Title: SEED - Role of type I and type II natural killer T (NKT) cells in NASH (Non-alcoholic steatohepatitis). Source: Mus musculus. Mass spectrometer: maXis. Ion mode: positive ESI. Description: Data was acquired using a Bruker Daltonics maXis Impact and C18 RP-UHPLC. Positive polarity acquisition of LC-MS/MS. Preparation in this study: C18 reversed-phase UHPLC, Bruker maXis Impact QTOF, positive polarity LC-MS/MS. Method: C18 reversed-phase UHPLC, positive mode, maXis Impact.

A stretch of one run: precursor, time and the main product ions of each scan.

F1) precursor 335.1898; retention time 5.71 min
> 60 % | 335.190
25–60 % | 317.178
5–25 % | 110.977,333.192
≤ 5 % | 310.144

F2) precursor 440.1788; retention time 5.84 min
> 60 % | 335.190
25–60 % | 317.177,353.201
5–25 % | 336.194,354.204
≤ 5 % | 265.110,283.123,291.144,300.149,318.186,319.191,326.180,333.172,337.197,353.139,355.204

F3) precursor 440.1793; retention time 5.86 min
> 60 % | 335.189
25–60 % | 317.180,353.201
5–25 % | 318.183,336.193,337.202,354.203
≤ 5 % | 146.995,265.114,283.121,287.122,291.145,300.155,333.177,344.194,355.206,367.267

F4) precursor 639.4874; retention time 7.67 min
> 60 % | 339.221,357.232
25–60 % | 375.243
5–25 % | 321.211,340.221,358.234,639.488
≤ 5 % | 89.060,133.085,165.093,307.263,322.212,341.225,359.242,376.246,636.707,637.040

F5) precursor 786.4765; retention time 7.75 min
> 60 % | 786.467
25–60 % | 307.261,783.462
5–25 % | 133.086,263.237,269.246,308.268,783.963,784.464

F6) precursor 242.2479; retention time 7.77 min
> 60 % | 242.248
5–25 % | 88.077,102.091

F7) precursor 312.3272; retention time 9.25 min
> 60 % | 312.326
5–25 % | 88.077

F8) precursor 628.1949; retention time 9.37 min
> 60 % | 223.064,355.069
25–60 % | 285.009,299.061,356.071,359.028,371.101
5–25 % | 167.055,224.064,225.043,266.998,281.050,286.010,297.082,300.062,357.068,360.031,372.102

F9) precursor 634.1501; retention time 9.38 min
> 60 % | 357.068,634.150
25–60 % | 223.063,224.065,225.059,287.009,299.063,301.060,355.070,356.070,358.067
5–25 % | 226.058,227.044,286.013,300.061,302.060,359.064,373.102

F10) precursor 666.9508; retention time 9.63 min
> 60 % | 87.045
25–60 % | 646.430
5–25 % | 117.092,203.129

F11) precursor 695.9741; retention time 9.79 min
> 60 % | 87.045
25–60 % | 117.094,203.129
5–25 % | 524.506,552.527,675.467

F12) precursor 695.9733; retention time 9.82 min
> 60 % | 87.045
5–25 % | 80.949,117.090,203.125,524.502,675.464

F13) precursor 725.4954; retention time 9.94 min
> 60 % | 87.045,587.500
25–60 % | 327.223,588.506,609.486,704.468,704.973
5–25 % | 88.049,203.131,204.134,533.328,542.495,610.478,666.485

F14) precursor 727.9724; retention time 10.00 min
> 60 % | 727.976
25–60 % | 87.043,587.499
5–25 % | 327.226,429.364,542.489,588.502,609.482,610.483,725.490

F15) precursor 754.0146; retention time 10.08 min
> 60 % | 87.044
25–60 % | 203.127,587.496
5–25 % | 117.094,145.086,175.131,319.221,337.253,480.283,733.492

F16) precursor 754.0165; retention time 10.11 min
> 60 % | 87.045
5–25 % | 88.048,117.094,126.021,145.084,203.126,480.274,587.501,733.480

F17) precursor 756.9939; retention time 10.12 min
> 60 % | 756.997
5–25 % | 87.044,200.119,203.127,587.505,733.498
≤ 5 % | 148.005,229.144,337.244,462.267,475.280,480.278,502.258,734.000,754.518

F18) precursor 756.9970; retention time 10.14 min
> 60 % | 756.996
5–25 % | 87.045,148.004,203.127,480.272
≤ 5 % | 126.022,462.260,587.497

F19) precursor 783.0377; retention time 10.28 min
> 60 % | 87.045
25–60 % | 200.120,203.126
5–25 % | 99.080,229.148,261.166,341.202,533.334,780.533

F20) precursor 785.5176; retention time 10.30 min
> 60 % | 785.517
25–60 % | 87.045
5–25 % | 229.141,417.245,782.187,782.492,783.187,783.511
≤ 5 % | 81.030,145.087,200.120,203.127,261.170,341.192,591.377,783.874

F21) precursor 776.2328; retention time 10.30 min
> 60 % | 355.070
25–60 % | 223.065,299.061,356.069,359.029,371.102
5–25 % | 225.046,281.049,285.011,300.061,341.022,357.066,360.030,372.103,373.093,429.090,430.086,445.117

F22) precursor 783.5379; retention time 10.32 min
> 60 % | 781.185
25–60 % | 87.045,203.127,357.068
5–25 % | 117.089,145.084,200.121,261.170,300.064,301.061,355.066,356.072,358.070,361.028,363.023,373.100,431.080,762.511

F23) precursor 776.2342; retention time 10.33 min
> 60 % | 355.070
25–60 % | 223.064,299.061,356.071,359.029,371.100
5–25 % | 225.042,281.050,285.009,297.082,300.061,341.018,357.068,360.029,372.102,373.095,429.089,430.088

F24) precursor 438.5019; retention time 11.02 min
> 60 % | 438.504
5–25 % | 90.975,184.890,371.161

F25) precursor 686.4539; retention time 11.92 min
> 60 % | 686.453
5–25 % | 87.046,158.966,226.953,243.941,417.243,671.131
